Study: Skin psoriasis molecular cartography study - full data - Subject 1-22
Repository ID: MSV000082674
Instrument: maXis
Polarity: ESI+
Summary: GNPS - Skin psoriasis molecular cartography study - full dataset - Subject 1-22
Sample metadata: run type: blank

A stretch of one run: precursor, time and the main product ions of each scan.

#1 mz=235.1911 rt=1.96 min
- ++, 10 to 40%: 124.035; 157.086
- +++, over 40%: 86.100; 173.073

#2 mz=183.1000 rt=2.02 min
- +, up to 10%: 95.085; 113.961; 125.028; 129.964; 156.951; 165.086; 176.988; 177.022; 178.004
- ++, 10 to 40%: 159.968; 165.057; 177.978
- +++, over 40%: 183.097

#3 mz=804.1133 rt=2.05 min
- +, up to 10%: 425.478; 482.905; 485.512; 561.959; 622.025; 623.261; 736.880
- ++, 10 to 40%: 181.121; 644.011
- +++, over 40%: 183.099

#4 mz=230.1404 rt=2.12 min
- +, up to 10%: 102.944
- ++, 10 to 40%: 143.071; 172.051; 194.986
- +++, over 40%: 230.138

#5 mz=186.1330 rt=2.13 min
- +, up to 10%: 162.017
- ++, 10 to 40%: 84.959; 109.065; 111.044; 121.067; 123.076; 139.114; 146.105; 163.118; 167.110
- +++, over 40%: 151.074; 181.123; 181.952

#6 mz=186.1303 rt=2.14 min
- +, up to 10%: 163.081
- ++, 10 to 40%: 113.023; 114.048; 114.966; 115.109; 127.040; 139.066; 140.083; 155.032; 163.944; 167.106; 169.086; 169.120; 170.051
- +++, over 40%: 115.041; 123.078; 125.022; 152.111; 153.050; 157.951; 163.115; 181.122; 186.130

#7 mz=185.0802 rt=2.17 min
- +, up to 10%: 110.033; 125.986; 139.066; 140.046; 153.051; 161.900; 163.114; 181.115; 181.973
- ++, 10 to 40%: 93.037; 99.982; 169.092
- +++, over 40%: 185.078

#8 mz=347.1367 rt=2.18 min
- +, up to 10%: 95.087; 109.032; 135.047; 153.054; 167.065; 167.092; 172.138; 175.066; 177.092; 180.036; 184.079; 187.085; 203.090; 212.085; 213.084; 215.071; 215.128; 217.090; 225.089; 241.151; 249.022; 251.069; 251.105; 252.103; 260.083; 269.112; 275.104; 281.077; 295.170; 305.033; 328.219; 331.140
- ++, 10 to 40%: 186.084; 211.074; 311.132
- +++, over 40%: 185.079

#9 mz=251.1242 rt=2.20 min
- +, up to 10%: 93.069; 97.099; 167.067; 176.083; 176.122; 187.141; 188.023; 190.061; 191.068; 201.079; 207.064; 228.018; 234.145; 235.120
- +++, over 40%: 251.123

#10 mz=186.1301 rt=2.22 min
- +, up to 10%: 95.088; 123.091; 128.091; 162.873
- ++, 10 to 40%: 109.060; 116.001; 123.077; 141.092; 145.107; 145.889; 149.008; 152.113; 159.097; 164.114; 167.068; 167.103; 168.117; 169.089; 170.118; 176.025; 181.124
- +++, over 40%: 163.115; 186.130

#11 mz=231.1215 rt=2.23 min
- +, up to 10%: 119.053; 155.103; 170.124; 191.082
- ++, 10 to 40%: 93.067; 105.064; 121.106; 123.077; 125.116; 139.074; 149.098; 155.071; 159.078; 167.113; 170.094; 175.097; 180.180; 184.071; 184.101; 212.099; 214.115; 215.122
- +++, over 40%: 157.085; 213.115; 231.121

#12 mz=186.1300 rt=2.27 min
- +, up to 10%: 85.061; 117.068; 168.108
- ++, 10 to 40%: 97.064; 100.058; 107.056; 110.105; 123.081; 125.100; 127.094; 141.038; 141.089; 163.940; 164.114; 169.087; 169.115; 181.126
- +++, over 40%: 145.103; 163.116; 186.130

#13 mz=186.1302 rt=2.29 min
- +, up to 10%: 79.016; 94.038; 97.060; 99.063; 100.065; 109.066; 109.104; 121.071; 125.102; 139.106; 142.093; 153.058; 154.063; 167.106; 169.081; 176.957
- ++, 10 to 40%: 127.094; 145.106; 164.121; 181.127; 182.125
- +++, over 40%: 163.116; 186.129

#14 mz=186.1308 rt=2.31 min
- +, up to 10%: 79.022; 140.122; 145.100; 147.103; 164.040; 168.109; 169.048; 169.114; 183.126
- ++, 10 to 40%: 127.095; 164.116; 167.108; 181.122; 182.131
- +++, over 40%: 163.113; 186.131

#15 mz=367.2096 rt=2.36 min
- +, up to 10%: 105.074; 107.087; 133.023; 137.058; 138.064; 141.085; 165.091; 177.090; 178.049; 193.082; 203.181; 206.133; 209.087; 210.064; 235.083; 237.105; 249.124; 251.129; 251.158; 265.055; 291.149; 321.125; 322.079; 323.149; 324.117; 331.182; 336.089; 348.127; 349.054; 349.170; 351.027
- ++, 10 to 40%: 349.212; 350.195; 365.166
- +++, over 40%: 365.200; 367.209

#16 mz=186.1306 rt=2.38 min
- +, up to 10%: 93.037; 97.049; 107.055; 127.093; 128.093; 139.113; 147.100; 161.099; 162.099; 165.113; 182.124
- ++, 10 to 40%: 145.102; 164.116; 181.126
- +++, over 40%: 163.114; 186.129

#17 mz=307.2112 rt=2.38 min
- +, up to 10%: 100.076; 137.059; 153.999; 169.990; 179.127; 189.116; 223.118; 227.079; 239.102; 254.866; 272.176; 275.083; 291.164; 291.195; 291.213
- ++, 10 to 40%: 115.074; 121.102; 123.084; 135.093; 147.127; 173.131; 174.135; 181.088; 181.117; 213.087; 219.100; 225.118; 245.118; 263.166; 271.163; 289.167; 290.214; 305.136; 305.205
- +++, over 40%: 171.013; 307.213

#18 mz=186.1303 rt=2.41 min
- +, up to 10%: 119.053; 127.095; 135.078; 139.107; 147.093; 165.111; 167.083; 182.124
- ++, 10 to 40%: 145.104; 164.119; 181.125
- +++, over 40%: 163.115; 186.131

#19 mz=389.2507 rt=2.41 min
- ++, 10 to 40%: 95.048; 128.111; 157.090; 163.069; 165.096; 167.068; 175.095; 179.105; 191.144; 205.117; 207.060; 209.052; 211.100; 213.091; 213.127; 220.074; 223.061; 225.089; 237.144; 259.160; 275.208; 283.080; 299.132; 305.077; 307.100; 351.117; 352.115; 354.231; 355.210; 355.254; 371.208; 372.257; 373.208; 387.141; 387.232
- +++, over 40%: 389.254

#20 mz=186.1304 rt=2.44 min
- +, up to 10%: 107.051; 127.092; 182.126
- ++, 10 to 40%: 145.103; 164.117; 181.124
- +++, over 40%: 163.114; 186.129

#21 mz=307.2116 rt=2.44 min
- +, up to 10%: 94.074; 97.064; 110.064; 121.101; 131.003; 137.012; 137.106; 141.096; 153.007; 172.015; 173.116; 177.091; 189.126; 205.115; 215.123; 221.103; 225.120; 225.164; 232.206; 240.117; 253.097; 263.161; 265.139; 271.203; 273.173; 280.136; 288.150; 289.177; 290.188; 291.168; 305.160
- ++, 10 to 40%: 171.023; 213.094; 223.118; 239.118
- +++, over 40%: 307.210

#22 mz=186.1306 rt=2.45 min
- +, up to 10%: 107.053; 127.092; 145.104; 182.127
- ++, 10 to 40%: 164.116; 181.125
- +++, over 40%: 163.115; 186.130

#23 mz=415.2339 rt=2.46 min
- +, up to 10%: 83.047; 127.077; 161.061; 163.110; 197.074; 197.112; 225.068; 228.132; 279.105; 303.190; 323.120; 353.288; 363.220; 379.244; 381.213; 381.275; 390.176; 413.254
- ++, 10 to 40%: 97.100; 125.095; 167.069; 171.105; 181.049; 183.098; 189.110; 190.116; 227.127; 283.109; 310.276; 312.289; 370.231; 379.208; 383.214; 397.220; 413.205
- +++, over 40%: 415.228

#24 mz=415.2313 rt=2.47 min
- +, up to 10%: 95.055; 197.080; 209.152; 243.099; 274.056; 280.184; 331.190; 355.105; 356.093; 379.178; 379.202; 381.212
- ++, 10 to 40%: 121.065; 144.116; 151.041; 160.070; 167.077; 174.138; 183.102; 191.074; 227.130; 229.142; 249.117; 311.274; 312.280; 317.265; 344.122; 375.059; 377.236; 395.090; 397.218; 413.193; 413.254; 413.324
- +++, over 40%: 310.270; 415.234

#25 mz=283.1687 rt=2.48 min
- +, up to 10%: 248.089
- ++, 10 to 40%: 95.050; 99.042; 114.051; 123.043; 123.079; 159.080; 159.109; 181.051; 183.173; 187.116; 189.092; 191.109; 205.047; 207.098; 207.140; 219.133; 223.172; 237.189; 238.171; 240.130; 242.151; 245.151; 249.991; 263.215; 265.147; 265.847; 267.122; 267.155; 267.189
- +++, over 40%: 107.050; 108.053; 189.127; 201.126

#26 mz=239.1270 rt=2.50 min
- +, up to 10%: 99.048; 105.037; 176.120; 193.012; 206.158; 211.170; 221.116; 221.150; 223.170
- ++, 10 to 40%: 163.076
- +++, over 40%: 239.124

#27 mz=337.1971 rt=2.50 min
- +, up to 10%: 125.068; 171.069; 175.080; 183.103; 208.132; 209.055; 229.152; 235.122; 235.169; 245.157; 247.120; 259.135; 268.998; 290.181; 296.138; 299.204; 301.222; 317.221; 319.231; 320.909
- ++, 10 to 40%: 138.102; 148.094; 167.073; 168.098; 273.175; 335.182
- +++, over 40%: 337.199

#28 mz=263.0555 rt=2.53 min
- +, up to 10%: 99.043; 127.107; 181.124; 190.998; 197.113; 204.948; 211.109; 217.103; 223.046; 223.066; 225.042; 227.022; 229.038; 244.167; 245.143; 246.148; 261.146
- ++, 10 to 40%: 207.031
- +++, over 40%: 263.056

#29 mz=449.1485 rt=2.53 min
- ++, 10 to 40%: 97.065; 112.083; 149.095; 155.143; 156.107; 165.092; 173.112; 174.058; 191.103; 193.123; 201.078; 203.179; 227.130; 247.117; 249.153; 261.145; 263.054; 263.126; 281.073; 323.166; 337.018; 341.198; 353.183; 367.218; 379.159; 394.090; 413.266; 415.037; 429.329; 431.249; 435.202; 446.286; 447.184; 447.232
- +++, over 40%: 393.092; 449.154

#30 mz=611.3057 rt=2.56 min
- +, up to 10%: 114.066; 146.093; 175.108; 195.139; 197.081; 209.080; 210.089; 212.046; 213.114; 219.141; 251.066; 268.115; 287.176; 292.080; 295.160; 299.176; 309.046; 321.161; 325.189; 352.202; 363.210; 367.167; 369.207; 379.212; 385.239; 453.252; 530.323; 573.270; 593.324; 594.320; 607.294; 608.329
- ++, 10 to 40%: 608.396; 609.287; 609.342
- +++, over 40%: 611.305

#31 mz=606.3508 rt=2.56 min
- ++, 10 to 40%: 112.081; 198.123; 240.103; 243.160; 245.126; 275.168; 291.197; 339.033; 341.212; 351.206; 377.280; 387.235; 437.254; 453.198; 491.268; 545.288; 588.421
- +++, over 40%: 128.116; 193.123; 212.137; 227.131; 261.112; 307.184; 366.198; 401.210; 402.221; 415.233; 421.265; 427.344; 519.299; 571.327; 585.098; 589.299; 590.329; 603.378; 606.348

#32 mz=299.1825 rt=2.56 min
- +, up to 10%: 125.098; 128.114; 143.103; 200.120; 225.136; 245.785; 253.140; 254.173; 257.237; 262.148; 265.174; 265.222; 282.282; 297.172; 297.204
- ++, 10 to 40%: 147.063; 221.152; 237.181; 249.150; 268.265; 268.984
- +++, over 40%: 299.181

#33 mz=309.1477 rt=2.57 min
- +, up to 10%: 95.050; 109.060; 131.048; 135.077; 135.119; 137.061; 147.080; 151.086; 154.077; 155.100; 163.075; 163.114; 173.098; 175.093; 177.136; 185.089; 187.074; 194.108; 195.103; 207.116; 209.116; 229.088; 229.195; 235.077; 236.172; 252.078; 268.111; 277.120; 289.185; 293.176; 293.219; 296.102; 307.152; 307.193
- ++, 10 to 40%: 275.199
- +++, over 40%: 309.149

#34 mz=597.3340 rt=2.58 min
- ++, 10 to 40%: 97.078; 119.093; 125.094; 147.067; 165.096; 175.149; 195.078; 209.115; 213.119; 213.167; 215.108; 236.127; 269.137; 269.173; 291.165; 293.136; 293.207; 295.152; 311.194; 328.121; 348.226; 357.209; 364.255; 379.224; 380.231; 409.216; 412.220; 439.301; 443.208; 465.210; 469.283; 528.285; 543.372; 578.347
- +++, over 40%: 595.324; 597.330

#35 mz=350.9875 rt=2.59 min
- +, up to 10%: 139.015; 184.073; 189.091; 193.124; 196.972; 213.120; 215.027; 233.172; 239.128; 251.086; 267.118; 273.990; 275.024; 275.988; 276.776; 291.030; 293.112; 293.165; 305.241; 315.218; 317.179; 333.187; 333.249; 334.175; 335.186; 349.138; 349.195
- ++, 10 to 40%: 272.979; 274.986
- +++, over 40%: 348.987; 350.989

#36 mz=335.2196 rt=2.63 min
- +, up to 10%: 95.084; 162.126; 186.106; 193.117; 237.225; 239.129; 259.154; 272.155; 317.222; 319.188; 333.177; 333.215
- ++, 10 to 40%: 83.052; 97.107; 129.089; 224.164; 255.213; 294.180
- +++, over 40%: 335.220

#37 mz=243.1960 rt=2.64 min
- +, up to 10%: 225.172
- ++, 10 to 40%: 95.084; 101.059; 147.112; 148.036; 163.083; 165.165; 189.114; 213.069; 226.219
- +++, over 40%: 243.195

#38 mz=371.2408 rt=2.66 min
- ++, 10 to 40%: 127.105; 209.201; 254.105; 255.200; 279.191; 282.275; 307.196; 355.153; 369.193
- +++, over 40%: 95.046; 109.102; 128.113; 149.099; 166.102; 171.099; 183.131; 196.120; 225.163; 227.120; 247.125; 269.271; 274.141; 287.114; 291.204; 308.223; 309.220; 311.274; 317.171; 319.264; 324.182; 325.181; 337.205; 351.193; 353.202; 369.228; 369.261

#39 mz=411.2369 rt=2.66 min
- +, up to 10%: 85.098; 133.062; 139.118; 169.106; 175.107; 210.078; 221.125; 225.150; 235.130; 235.168; 251.088; 264.027; 271.231; 295.097; 305.170; 327.229; 331.070; 344.142; 345.205; 356.057; 356.151; 369.019; 375.255; 392.277; 394.352; 409.087
- ++, 10 to 40%: 165.163; 215.145; 240.043; 279.185; 364.206; 393.301; 395.198; 409.217; 409.253
- +++, over 40%: 411.235

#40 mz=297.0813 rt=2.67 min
- +, up to 10%: 97.099; 107.086; 129.079; 169.061; 179.109; 197.113; 235.203; 250.179; 251.147; 266.022; 269.006; 295.103
- ++, 10 to 40%: 125.092; 130.075; 207.101; 213.069; 221.042; 225.046; 227.032; 235.162; 240.944; 249.075; 265.013; 267.028; 275.882; 279.193; 279.228; 281.049; 282.062; 284.030; 285.025; 295.227
- +++, over 40%: 248.992; 266.998; 283.033; 297.080
